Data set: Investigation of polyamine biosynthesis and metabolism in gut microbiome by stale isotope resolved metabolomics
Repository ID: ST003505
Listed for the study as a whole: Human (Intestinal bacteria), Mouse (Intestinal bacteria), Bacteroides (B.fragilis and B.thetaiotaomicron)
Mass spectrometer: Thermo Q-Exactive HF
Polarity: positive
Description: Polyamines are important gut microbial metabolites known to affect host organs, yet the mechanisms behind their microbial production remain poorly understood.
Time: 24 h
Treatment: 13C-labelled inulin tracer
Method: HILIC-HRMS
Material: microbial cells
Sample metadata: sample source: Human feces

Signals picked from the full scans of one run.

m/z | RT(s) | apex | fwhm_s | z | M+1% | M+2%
323.172 | 156 | 2.1e5 | 10 | - | - | -
686.200 | 157 | 2.5e5 | 16 | - | - | -
795.550 | 157 | 2.2e5 | 14 | - | - | -
80.050 | 158 | 2.6e6 | 10 | - | - | -
86.061 | 158 | 2.4e6 | 2 | - | - | -
152.074 | 158 | 6.2e5 | 6 | - | - | -
103.125 | 158 | 5.0e5 | 3 | - | - | -
84.045 | 158 | 4.7e5 | 8 | - | - | -
118.091 | 158 | 3.3e5 | 12 | - | - | -
119.086 | 158 | 2.0e5 | 8 | - | - | -
133.032 | 159 | 6.7e5 | 15 | - | - | -
128.072 | 159 | 3.3e5 | 6 | - | - | -
308.243 | 159 | 2.2e5 | 36 | - | - | -
146.117 | 160 | 2.7e6 | 20 | - | - | -
469.436 | 160 | 1.2e6 | 10 | 1 | 29 | -
139.050 | 160 | 8.7e5 | 14 | - | - | -
383.399 | 160 | 8.3e5 | 19 | 1 | 25 | -
150.067 | 160 | 7.9e5 | 24 | - | - | -
87.100 | 160 | 4.3e5 | 11 | - | - | -
685.203 | 160 | 2.9e5 | 13 | - | - | -
104.053 | 160 | 2.5e5 | 7 | - | - | -
362.986 | 160 | 2.0e5 | 4 | - | - | -
680.479 | 160 | 1.5e6 | 31 | - | - | -
765.576 | 160 | 7.5e5 | 27 | - | - | -
546.306 | 160 | 7.0e5 | 11 | 1 | 31 | -
794.547 | 160 | 4.0e5 | 7 | - | - | -
664.456 | 160 | 3.5e5 | 22 | - | - | -
517.421 | 160 | 2.2e5 | 11 | - | - | -
123.055 | 162 | 2.7e6 | 3 | - | - | -
149.064 | 162 | 1.1e6 | 20 | - | - | -
103.125 | 162 | 5.3e5 | 3 | - | - | -
88.022 | 162 | 3.0e5 | 9 | - | - | -
87.045 | 162 | 2.8e5 | 2 | - | - | -
151.070 | 162 | 2.2e5 | 22 | - | - | -
90.092 | 162 | 2.2e5 | 2 | - | - | -
147.121 | 162 | 2.0e5 | 18 | - | - | -
130.050 | 164 | 2.6e6 | 6 | - | - | -
663.453 | 164 | 8.1e5 | 30 | - | - | -
274.187 | 164 | 2.0e5 | 24 | - | - | -
123.055 | 166 | 1.8e6 | 2 | - | - | -
102.155 | 166 | 5.5e5 | 2 | - | - | -
103.125 | 166 | 5.4e5 | 2 | - | - | -
132.097 | 166 | 2.0e5 | 4 | - | - | -
130.050 | 168 | 1.8e6 | 2 | - | - | -
764.573 | 169 | 1.6e6 | 30 | - | - | -
766.579 | 169 | 2.2e5 | 21 | - | - | -
136.021 | 169 | 2.3e6 | 41 | - | - | -
152.074 | 169 | 6.9e5 | 8 | - | - | -
130.086 | 169 | 6.7e5 | 11 | - | - | -
128.072 | 169 | 5.5e5 | 4 | - | - | -
103.125 | 169 | 5.1e5 | 5 | - | - | -
153.077 | 169 | 4.4e5 | 25 | - | - | -
160.172 | 169 | 3.9e5 | 19 | - | - | -
132.098 | 169 | 2.6e5 | 3 | - | - | -
104.135 | 169 | 2.5e5 | 10 | - | - | -
132.097 | 169 | 2.3e5 | 5 | - | - | -
134.027 | 170 | 2.5e6 | 5 | - | - | -
708.511 | 170 | 3.8e5 | 16 | - | - | -
123.055 | 171 | 2.6e6 | 2 | - | - | -
86.061 | 172 | 2.5e6 | 2 | - | - | -
358.367 | 173 | 3.8e5 | 28 | - | - | -
134.081 | 175 | 1.6e6 | 11 | - | - | -
185.128 | 175 | 5.2e5 | 11 | - | - | -
103.125 | 175 | 4.5e5 | 9 | - | - | -
72.081 | 175 | 4.4e5 | 22 | - | - | -
158.165 | 175 | 3.5e5 | 24 | - | - | -
107.081 | 175 | 2.1e5 | 8 | - | - | -
118.123 | 175 | 2.1e5 | 3 | - | - | -
134.027 | 175 | 2.4e6 | 9 | - | - | -
130.050 | 175 | 2.2e6 | 7 | - | - | -
300.217 | 175 | 1.4e6 | 14 | 1 | 18 | -
278.269 | 175 | 8.9e5 | 25 | 1 | 16 | -
146.027 | 175 | 8.5e5 | 11 | - | - | -
174.149 | 175 | 7.8e5 | 12 | - | - | -
236.122 | 175 | 6.7e5 | 8 | 1 | 13 | -
274.274 | 175 | 6.2e5 | 30 | - | - | -
330.336 | 175 | 6.2e5 | 11 | 1 | 29 | -
124.039 | 175 | 5.7e5 | 16 | - | - | -
684.202 | 175 | 5.4e5 | 33 | - | - | -
148.043 | 175 | 5.2e5 | 2 | - | - | -
138.091 | 175 | 4.0e5 | 9 | - | - | -
302.305 | 175 | 3.5e5 | 11 | 1 | 20 | -
198.128 | 175 | 3.1e5 | 5 | - | - | -
336.310 | 175 | 2.9e5 | 2 | - | - | -
246.206 | 175 | 2.8e5 | 11 | - | - | -
759.221 | 175 | 2.8e5 | 9 | - | - | -
647.458 | 175 | 2.6e5 | 12 | - | - | -
214.050 | 175 | 2.6e5 | 13 | - | - | -
206.067 | 175 | 2.2e5 | 9 | - | - | -
151.974 | 175 | 2.2e5 | 2 | - | - | -
758.220 | 175 | 3.5e5 | 18 | - | - | -
228.134 | 177 | 2.5e5 | 22 | - | - | -
148.043 | 178 | 3.4e5 | 12 | - | - | -
152.074 | 178 | 2.8e5 | 10 | - | - | -
86.061 | 181 | 2.6e6 | 6 | - | - | -
134.027 | 182 | 1.6e6 | 2 | - | - | -
298.096 | 183 | 2.5e5 | 18 | - | - | -
80.050 | 184 | 2.0e6 | 7 | - | - | -
130.050 | 184 | 9.2e5 | 6 | - | - | -
146.027 | 184 | 5.3e5 | 11 | - | - | -
